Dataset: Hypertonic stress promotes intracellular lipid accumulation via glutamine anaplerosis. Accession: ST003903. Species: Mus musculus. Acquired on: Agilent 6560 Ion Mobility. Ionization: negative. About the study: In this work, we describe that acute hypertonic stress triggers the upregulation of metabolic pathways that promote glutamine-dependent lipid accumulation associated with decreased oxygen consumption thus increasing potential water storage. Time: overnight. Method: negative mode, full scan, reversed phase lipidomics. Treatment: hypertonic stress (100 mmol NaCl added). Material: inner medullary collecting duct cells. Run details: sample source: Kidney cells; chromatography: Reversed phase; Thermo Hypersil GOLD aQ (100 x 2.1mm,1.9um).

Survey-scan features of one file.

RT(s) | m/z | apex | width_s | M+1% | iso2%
1735 | 371.0089 | 1.0e4 | 111 | - | -
1735 | 294.9986 | 8.4e3 | 106 | - | -
1736 | 337.0051 | 8.5e3 | 5 | - | -
1738 | 302.9986 | 8.4e3 | 45 | - | -
1739 | 377.0038 | 9.3e3 | 48 | - | -
1739 | 365.0126 | 9.2e3 | 95 | - | -
1740 | 327.0016 | 8.4e3 | 14 | - | -
1741 | 229.1440 | 1.7e4 | 8 | - | -
1741 | 381.0089 | 9.1e3 | 55 | - | -
1743 | 298.9939 | 8.4e3 | 15 | - | -
1746 | 284.9987 | 8.9e3 | 128 | - | -
1749 | 469.0195 | 1.4e4 | 83 | - | -
1750 | 353.0068 | 1.0e4 | 93 | - | -
1751 | 397.0138 | 9.5e3 | 74 | - | -
1752 | 451.0122 | 1.0e4 | 18 | 21 | -
1753 | 395.0089 | 9.5e3 | 41 | 21 | -
1757 | 254.9866 | 8.9e3 | 8 | - | -
1761 | 276.9938 | 9.0e3 | 41 | - | -
1762 | 317.0013 | 9.8e3 | 83 | - | -
1763 | 419.0105 | 9.9e3 | 54 | - | -
1763 | 298.9979 | 8.8e3 | 36 | - | -
1763 | 343.0014 | 8.0e3 | 36 | - | -
1764 | 407.0059 | 9.8e3 | 74 | - | -
1764 | 517.0156 | 9.4e3 | 13 | - | -
1766 | 304.9986 | 8.1e3 | 10 | - | -
1768 | 367.0084 | 9.3e3 | 85 | - | -
1768 | 305.0026 | 8.6e3 | 27 | - | -
1768 | 495.0196 | 8.6e3 | 62 | - | -
1772 | 274.9921 | 8.4e3 | 10 | - | -
1773 | 243.1600 | 2.3e4 | 9 | 13 | -
1774 | 375.0001 | 1.1e4 | 67 | - | -
1778 | 431.0003 | 1.0e4 | 5 | - | -
1779 | 495.0083 | 1.1e4 | 5 | - | -
1786 | 457.0128 | 1.0e4 | 57 | - | -
1790 | 447.0171 | 1.1e4 | 84 | - | -
1793 | 637.0315 | 9.0e3 | 48 | - | -
